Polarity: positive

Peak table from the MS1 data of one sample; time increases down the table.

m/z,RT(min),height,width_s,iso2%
353.264,13.39,1.8e1,3,-
142.992,13.39,1.8e1,6,-
137.965,13.39,1.2e1,16,-
140.998,13.39,3.6e1,4,-
112.517,13.39,2.9e1,13,-
186.978,13.41,3.5e1,11,-
108.959,13.41,7.1e0,4,-
110.519,13.41,6.1e0,3,-
443.324,13.42,1.4e1,6,-
100.962,13.43,7.7e0,3,-
158.004,13.44,1.1e1,7,-
336.323,13.45,1.0e1,4,-
335.260,13.45,7.1e0,5,-
124.960,13.45,6.1e0,5,-
146.982,13.45,6.1e0,5,-
165.989,13.47,2.4e1,8,-
111.980,13.47,7.1e0,4,-
144.988,13.48,1.1e1,3,-
182.969,13.49,3.4e1,6,-
113.015,13.49,3.4e1,35,-
101.073,13.49,1.4e1,10,-
156.988,13.49,1.3e1,6,-
115.965,13.50,2.9e1,19,-
338.276,13.50,1.2e1,5,-
100.011,13.50,1.5e1,3,-
142.992,13.51,1.3e1,2,-
128.949,13.51,8.1e0,4,-
491.266,13.52,3.6e1,5,-
158.008,13.52,1.0e1,4,-
295.892,13.52,7.1e0,4,-
141.987,13.53,2.6e1,2,-
143.961,13.54,3.4e1,3,-
182.964,13.55,3.2e1,8,-
144.983,13.55,1.3e1,4,-
101.010,13.55,1.3e1,9,-
686.121,13.55,8.1e0,5,-
243.888,13.56,2.9e1,7,-
435.254,13.56,1.4e1,5,-
271.094,13.56,3.5e1,7,-
484.271,13.56,2.7e1,7,-
578.182,13.56,2.2e1,4,-
114.014,13.56,1.3e1,4,-
834.587,13.56,1.0e1,3,-
537.192,13.57,3.5e1,5,-
291.104,13.57,1.6e1,3,-
1023.451,13.57,1.3e1,5,-
303.972,13.57,9.1e0,6,-
1019.482,13.58,1.5e1,4,-
713.204,13.58,1.0e1,6,-
159.968,13.58,8.0e0,4,-
1121.368,13.58,6.1e0,4,-
506.247,13.59,3.6e1,4,-
511.231,13.59,2.7e1,6,-
746.543,13.59,9.1e0,3,-
140.955,13.59,8.6e0,4,-
291.613,13.60,2.7e1,4,-
284.913,13.60,1.6e1,7,-
687.126,13.60,1.4e1,2,-
579.187,13.60,1.3e1,3,-
482.401,13.60,1.0e1,6,-
290.613,13.61,5.1e1,6,-
101.069,13.61,1.8e1,6,-
100.953,13.61,6.1e0,4,-
142.986,13.61,2.0e1,6,-
117.960,13.61,1.7e1,9,-
154.968,13.61,1.4e1,2,-
399.313,13.61,7.5e0,2,-
182.968,13.62,3.0e1,6,-
165.988,13.62,1.9e1,6,-
188.977,13.63,6.1e0,6,-
141.955,13.64,1.9e1,3,-
142.994,13.64,1.5e1,6,-
335.267,13.64,8.1e0,6,-
291.607,13.65,1.7e1,4,-
614.464,13.66,5.8e0,4,-
878.646,13.67,1.0e1,4,-
128.954,13.67,8.2e0,7,-
245.888,13.68,1.6e1,3,-
125.974,13.68,1.1e1,12,-
641.089,13.68,9.1e0,3,-
380.320,13.68,6.1e0,3,-
141.980,13.69,4.5e1,8,-
101.508,13.69,1.2e1,7,-
883.591,13.69,6.1e0,7,-
112.518,13.70,3.3e1,16,-
241.885,13.70,2.6e1,13,-
100.012,13.70,1.7e1,8,-
114.017,13.70,1.2e1,4,-
839.561,13.71,1.2e1,6,-
101.006,13.71,1.0e1,8,-
183.962,13.71,9.1e0,5,-
340.359,13.72,2.3e1,9,-
487.325,13.72,1.5e1,4,-
156.990,13.72,1.3e1,5,-
512.405,13.72,7.1e0,3,-
145.958,13.72,2.3e1,7,-
302.974,13.72,1.4e1,3,-
140.960,13.72,1.3e1,4,-
182.192,13.72,7.1e0,17,-
158.964,13.73,2.5e1,11,-
165.990,13.74,2.0e1,7,-
144.981,13.74,1.1e1,5,-
101.962,13.75,6.1e0,6,-
101.074,13.77,1.8e1,4,-
100.014,13.78,2.0e1,5,-
790.571,13.78,1.6e1,10,-
128.952,13.78,1.0e1,4,-
110.018,13.78,3.1e1,14,-
223.991,13.78,2.3e1,7,-
109.517,13.78,6.1e0,5,-
101.070,13.79,2.2e1,8,-
245.880,13.79,1.8e1,5,-
158.007,13.79,9.9e0,4,-
417.244,13.81,1.6e1,7,-
101.511,13.81,1.3e1,8,-
188.973,13.81,7.1e0,3,-
146.983,13.81,7.1e0,10,-
114.019,13.82,7.5e0,3,-
112.520,13.83,2.8e1,4,-
632.611,13.83,5.9e0,4,-
128.957,13.83,9.1e0,5,-
243.887,13.84,5.1e1,10,-
746.552,13.84,1.2e1,5,-
125.964,13.84,8.0e0,3,-
241.889,13.85,1.9e1,4,-
186.975,13.86,3.8e1,10,-
110.017,13.86,2.1e1,6,-
424.370,13.87,1.3e1,4,-
438.382,13.87,1.2e1,5,-
380.337,13.87,8.1e0,5,-
430.318,13.87,7.1e0,4,-
160.979,13.87,6.2e0,4,-
186.981,13.88,3.7e1,11,-
319.283,13.88,6.1e0,5,-
241.889,13.89,1.9e1,4,-
835.603,13.89,6.1e0,5,-
182.187,13.89,1.0e1,3,-
286.901,13.90,9.2e0,7,-
182.962,13.91,3.0e1,5,-
156.993,13.91,1.6e1,3,-
145.957,13.93,2.4e1,4,-
241.882,13.93,2.1e1,3,-
117.957,13.93,1.4e1,4,-
313.901,13.93,1.4e1,8,-
101.505,13.93,1.2e1,8,-
223.992,13.94,2.3e1,4,-
110.022,13.94,2.2e1,3,-
141.955,13.94,2.1e1,5,-
161.974,13.94,6.1e0,3,-
401.292,13.96,8.1e0,5,-
153.987,13.96,6.9e0,6,-
337.282,13.97,1.6e1,7,-
183.963,13.97,9.1e0,3,-
165.989,13.98,2.0e1,7,-
114.014,13.98,1.3e1,11,-
101.964,13.98,6.8e0,5,-
102.136,14.00,6.1e0,3,-
156.989,14.00,1.3e1,4,-
241.887,14.01,2.0e1,3,-
615.471,14.01,6.8e0,3,-
182.960,14.02,3.6e1,5,-
223.989,14.02,2.6e1,3,-
243.882,14.03,4.3e1,6,-
113.015,14.03,3.9e1,41,-
149.021,14.04,8.1e0,7,-
145.953,14.05,2.5e1,5,-
113.969,14.05,1.7e1,10,-
795.523,14.05,7.1e0,4,-
125.967,14.05,7.0e0,4,-
110.018,14.05,3.1e1,6,-
138.977,14.05,1.1e1,4,-
142.993,14.06,2.2e1,18,-
313.913,14.06,1.0e1,4,-
111.842,14.06,7.0e0,6,-
100.957,14.07,9.2e0,5,-
338.336,14.07,7.1e0,6,-
790.572,14.08,1.1e1,4,-
580.576,14.08,1.0e1,5,-
528.407,14.08,6.1e0,5,-
243.887,14.10,4.7e1,4,-
100.966,14.10,6.1e0,3,-
140.996,14.11,4.8e1,28,-
536.510,14.11,8.1e0,6,-
608.598,14.11,7.1e0,4,-
115.965,14.12,2.8e1,8,-
443.321,14.12,1.5e1,3,-
751.516,14.13,1.0e1,5,-
182.190,14.14,1.3e1,4,-
101.506,14.15,1.2e1,6,-
241.883,14.16,2.7e1,8,-
101.009,14.16,1.0e1,13,-
380.351,14.16,9.1e0,4,-
145.956,14.16,1.9e1,6,-
554.555,14.16,8.1e0,7,-
377.321,14.16,6.1e0,7,-
141.983,14.17,4.3e1,6,-
337.147,14.18,1.8e1,4,-
730.579,14.18,8.0e0,3,-
364.326,14.18,6.1e0,4,-
100.954,14.20,7.1e0,3,-
658.509,14.21,1.3e1,4,-
286.911,14.21,1.2e1,5,-
566.565,14.21,1.0e1,4,-
112.967,14.21,9.6e0,4,-
592.590,14.21,9.1e0,4,-
422.376,14.22,1.1e1,6,-
536.511,14.22,7.1e0,5,-
163.991,14.22,7.1e0,6,-
101.070,14.23,2.2e1,20,-
113.966,14.23,1.9e1,9,-
244.893,14.23,8.1e0,4,-
549.416,14.24,2.2e1,3,-
927.230,14.24,6.1e0,4,-
531.393,14.25,4.7e1,6,-
711.453,14.25,2.8e1,5,-
112.515,14.26,2.8e1,3,-
154.972,14.26,1.3e1,5,-
702.524,14.27,1.3e1,2,-
581.611,14.27,8.1e0,3,-
424.363,14.27,6.4e0,5,-
313.899,14.27,1.2e1,6,-
101.013,14.27,9.1e0,3,-
504.462,14.27,8.1e0,4,-
182.186,14.27,8.1e0,4,-
101.510,14.28,1.6e1,5,-
614.476,14.28,1.0e1,8,-
570.462,14.29,1.6e1,5,-
145.958,14.30,3.0e1,4,-
506.466,14.30,9.1e0,5,-
540.543,14.30,6.6e0,4,-
144.980,14.31,1.9e1,5,-
550.420,14.31,1.0e1,4,-
224.995,14.31,9.1e0,5,-
284.911,14.33,2.8e1,5,-
489.337,14.33,7.1e0,5,-
285.906,14.33,6.1e0,4,-
357.261,14.33,6.1e0,6,-
617.417,14.33,1.8e1,2,-
487.362,14.33,1.6e1,4,-
408.368,14.33,1.4e1,11,-
352.314,14.34,1.2e1,5,-
112.517,14.35,3.0e1,4,-
100.008,14.35,1.7e1,4,-
790.579,14.35,9.1e0,5,-
102.505,14.35,9.1e0,3,-
110.018,14.36,2.7e1,21,-
186.977,14.37,3.8e1,7,-
244.887,14.37,1.7e1,3,-
113.962,14.37,1.6e1,11,-
291.884,14.37,1.1e1,5,-
113.016,14.38,2.7e1,3,-
338.345,14.38,8.1e0,5,-
613.220,14.38,8.1e0,6,-
795.535,14.38,6.1e0,3,-
137.963,14.38,1.4e1,8,-
751.505,14.38,1.0e1,4,-
115.969,14.39,2.2e1,3,-
158.958,14.39,1.0e1,4,-
554.566,14.39,1.0e1,3,-
186.982,14.40,3.5e1,6,-
613.210,14.40,1.6e1,7,-
443.328,14.40,1.6e1,4,-
422.390,14.41,1.6e1,5,-
101.507,14.41,1.5e1,5,-
141.959,14.42,3.3e1,7,-
537.523,14.42,8.1e0,8,-
146.987,14.43,1.2e1,3,-
592.576,14.43,1.1e1,4,-
284.907,14.43,2.5e1,7,-
101.968,14.43,6.8e0,5,-
466.430,14.44,1.5e1,9,-
241.883,14.45,2.2e1,8,-
378.353,14.45,1.1e1,5,-
114.017,14.46,8.9e0,4,-
391.269,14.46,8.1e0,4,-
508.477,14.49,9.1e0,7,-
284.913,14.49,2.3e1,9,-
582.580,14.49,1.5e1,3,-
149.020,14.50,1.0e1,8,-
507.480,14.50,8.1e0,4,-
137.964,14.50,7.1e0,2,-
178.986,14.50,6.1e0,4,-
101.506,14.51,1.6e1,10,-
243.885,14.52,4.9e1,3,-
101.008,14.52,1.5e1,5,-
113.520,14.52,9.1e0,4,-
312.262,14.53,3.1e1,5,-
145.954,14.53,2.5e1,6,-
537.180,14.53,2.2e1,4,-
480.437,14.53,1.8e1,5,-
286.905,14.53,1.4e1,6,-
492.464,14.53,1.1e1,4,-
511.726,14.53,1.0e1,4,-
186.979,14.54,3.0e1,7,-
456.446,14.54,6.1e0,4,-
269.095,14.54,1.4e1,4,-
113.966,14.54,1.1e1,4,-
536.176,14.56,1.8e1,4,-
1022.456,14.56,1.2e1,5,-
291.605,14.56,1.1e1,3,-
686.098,14.56,9.6e0,4,-
117.960,14.56,9.1e0,6,-
540.186,14.57,5.0e1,12,-
302.977,14.57,2.4e1,3,-
142.992,14.57,2.2e1,8,-
508.496,14.57,1.9e1,4,-
550.541,14.57,1.4e1,2,-
702.530,14.57,1.0e1,4,-
965.520,14.58,4.0e1,5,-
506.261,14.58,3.6e1,7,-
433.237,14.58,1.7e1,6,-
658.616,14.58,8.9e0,5,-
291.099,14.58,8.1e0,5,-
483.270,14.59,5.1e1,6,-
578.197,14.59,2.3e1,10,-
520.485,14.59,1.4e1,4,-
607.175,14.59,9.1e0,4,-
125.975,14.59,6.7e0,7,-
271.092,14.60,4.9e1,7,-
182.961,14.60,4.1e1,12,-
290.613,14.60,3.5e1,7,-
564.538,14.60,1.5e1,5,-
636.627,14.60,1.2e1,4,-
137.961,14.60,1.1e1,5,-
539.681,14.60,1.0e1,5,-
618.584,14.60,9.1e0,3,-
660.649,14.60,8.1e0,4,-
537.187,14.60,2.9e1,6,-
687.117,14.60,1.3e1,5,-
639.121,14.61,3.5e1,12,-
512.226,14.61,1.3e1,8,-
453.779,14.61,1.2e1,9,-
186.984,14.62,3.3e1,6,-
1021.458,14.62,1.4e1,4,-
686.125,14.62,9.8e0,5,-
290.608,14.64,3.5e1,6,-
101.009,14.64,1.3e1,8,-
391.205,14.64,9.8e0,5,-
570.446,14.64,8.4e0,5,-
643.129,14.64,8.1e0,5,-
502.733,14.64,6.1e0,7,-
141.986,14.65,4.4e1,7,-
449.249,14.65,2.2e1,4,-
574.526,14.65,1.4e1,4,-
534.494,14.65,8.7e0,4,-
632.609,14.66,1.0e1,4,-
715.186,14.66,8.1e0,5,-
685.124,14.67,1.8e1,3,-
182.189,14.67,1.5e1,4,-
570.456,14.67,8.5e0,5,-
650.655,14.68,1.4e1,6,-
702.519,14.68,6.7e0,6,-
312.268,14.69,1.8e1,5,-
560.531,14.69,1.3e1,8,-
478.430,14.69,1.0e1,4,-
101.508,14.70,1.3e1,4,-
291.611,14.70,1.3e1,5,-
662.645,14.70,1.2e1,4,-
634.619,14.70,1.0e1,5,-
616.593,14.70,1.0e1,4,-
528.315,14.70,1.0e1,4,-
504.461,14.71,9.1e0,11,-
520.475,14.72,1.2e1,6,-
284.915,14.73,2.8e1,4,-
492.462,14.73,1.3e1,5,-
591.557,14.73,9.1e0,3,-
408.362,14.73,9.1e0,5,-
530.446,14.73,8.0e0,5,-
578.555,14.74,1.6e1,5,-
146.981,14.74,1.2e1,5,-
113.964,14.75,1.6e1,8,-
312.257,14.75,1.4e1,6,-
534.507,14.75,1.4e1,6,-
338.346,14.75,1.2e1,4,-
102.132,14.75,1.1e1,4,-
182.965,14.76,4.3e1,5,-
270.097,14.76,3.8e1,5,-
550.526,14.76,1.5e1,9,-
138.971,14.76,1.2e1,4,-
167.984,14.76,9.1e0,7,-
101.069,14.77,2.4e1,7,-
165.988,14.77,2.2e1,4,-
158.965,14.77,1.9e1,5,-
648.629,14.77,1.1e1,4,-
574.545,14.77,1.0e1,7,-
142.995,14.78,2.3e1,6,-
492.450,14.78,1.5e1,3,-
632.610,14.78,1.4e1,5,-
145.956,14.79,3.1e1,6,-
496.486,14.79,1.6e1,4,-
543.194,14.79,1.4e1,2,-
270.593,14.79,1.2e1,2,-
620.617,14.80,2.4e1,6,-
512.507,14.80,1.2e1,2,-
380.339,14.80,1.1e1,4,-
715.178,14.80,8.6e0,6,-
128.948,14.80,6.1e0,4,-
117.959,14.81,1.2e1,5,-
201.978,14.81,8.1e0,5,-
526.522,14.82,1.5e1,8,-
